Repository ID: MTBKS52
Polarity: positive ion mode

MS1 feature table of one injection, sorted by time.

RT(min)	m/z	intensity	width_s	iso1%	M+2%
18.58	223.069	2.0e0	6	-	-
18.59	145.930	3.5e1	6	-	-
18.59	154.971	1.7e1	5	-	-
18.59	163.941	1.3e1	5	-	-
18.59	304.882	1.0e1	4	-	-
18.59	130.005	5.9e0	5	-	-
18.59	101.973	4.1e0	3	-	-
18.60	103.957	4.1e0	5	-	-
18.60	195.915	7.1e0	5	-	-
18.60	183.967	4.1e0	4	-	-
18.61	105.956	5.1e0	3	-	-
18.61	132.966	3.0e0	4	-	-
18.62	257.868	4.1e0	2	-	-
18.63	182.978	2.7e1	6	-	-
18.63	512.815	1.0e1	4	-	-
18.63	213.913	5.1e0	4	-	-
18.64	107.947	1.6e1	6	-	-
18.64	276.902	9.1e0	5	-	-
18.64	101.965	4.1e0	4	-	-
18.65	117.938	2.8e1	10	-	-
18.65	453.785	1.5e1	6	-	-
18.65	140.954	9.1e0	6	-	-
18.65	230.864	3.0e0	3	-	-
18.65	101.937	4.1e0	5	-	-
18.69	420.771	3.9e0	4	-	-
18.70	145.932	3.7e1	7	-	-
18.71	163.946	1.2e1	8	-	-
18.71	128.027	3.0e0	5	-	-
18.73	170.919	3.0e0	5	-	-
18.74	186.958	3.8e1	12	-	-
18.74	111.970	7.1e0	4	-	-
18.75	114.969	1.5e1	11	-	-
18.75	140.951	6.3e0	8	-	-
18.75	199.980	2.0e0	3	-	-
18.76	140.995	8.1e0	2	-	-
18.76	108.955	3.0e0	3	-	-
18.76	287.896	1.1e1	4	-	-
18.77	139.969	3.1e1	5	-	-
18.77	391.278	3.0e0	5	-	-
18.78	101.939	4.1e0	6	-	-
18.79	142.963	3.2e1	11	-	-
18.80	111.974	1.2e1	5	-	-
18.80	154.970	1.0e1	4	-	-
18.80	139.024	5.1e0	7	-	-
18.81	246.860	2.3e1	6	-	-
18.81	115.966	8.1e0	6	-	-
18.82	155.956	3.0e0	5	-	-
18.82	140.959	9.1e0	6	-	-
18.82	244.889	4.1e0	3	-	-
18.83	297.087	6.1e0	5	-	-
18.84	291.861	3.6e0	4	-	-
18.85	145.936	3.9e1	4	-	-
18.85	264.879	3.0e0	5	-	-
18.86	130.013	5.1e0	3	-	-
18.87	139.964	2.4e1	2	-	-
18.87	406.812	3.0e0	3	-	-
18.88	142.966	2.7e1	6	-	-
18.89	470.820	7.1e0	5	-	-
18.90	186.961	3.6e1	3	-	-
18.91	246.870	2.3e1	4	-	-
18.91	453.787	9.1e0	3	-	-
18.91	115.961	5.1e0	5	-	-
18.91	191.939	3.0e0	2	-	-
18.92	163.942	2.1e1	7	-	-
18.93	139.961	2.2e1	4	-	-
18.93	107.951	2.0e1	9	-	-
18.93	218.861	4.1e0	4	-	-
18.93	111.027	4.1e0	6	-	-
18.93	135.948	3.3e1	6	-	-
18.93	115.971	7.9e0	4	-	-
18.93	131.930	3.0e0	8	-	-
18.94	111.967	3.0e0	5	-	-
18.95	159.966	1.9e1	4	-	-
18.96	142.962	2.3e1	6	-	-
18.97	186.959	3.7e1	4	-	-
18.97	184.984	8.1e0	5	-	-
18.98	117.935	2.9e1	7	-	-
18.98	408.788	1.3e1	6	-	-
18.98	130.010	5.1e0	3	-	-
18.98	106.996	4.7e0	5	-	-
18.98	186.955	3.4e1	4	-	-
18.98	163.941	1.7e1	4	-	-
18.98	112.960	7.1e0	8	-	-
18.98	102.017	4.1e0	5	-	-
18.99	341.821	4.1e0	4	-	-
18.99	271.874	2.0e0	4	-	-
19.01	102.010	4.1e0	5	-	-
19.02	146.938	2.2e1	9	-	-
19.03	100.933	9.1e0	5	-	-
19.03	115.966	5.8e0	3	-	-
19.03	119.956	2.0e0	7	-	-
19.04	408.795	1.2e1	4	-	-
19.05	159.973	1.9e1	3	-	-
19.05	246.865	1.1e1	7	-	-
19.06	258.886	2.2e1	7	-	-
19.07	117.938	3.4e1	23	-	-
19.09	139.017	6.1e0	4	-	-
19.09	135.949	2.9e1	7	-	-
19.09	114.965	1.4e1	6	-	-
19.09	149.952	6.1e0	3	-	-
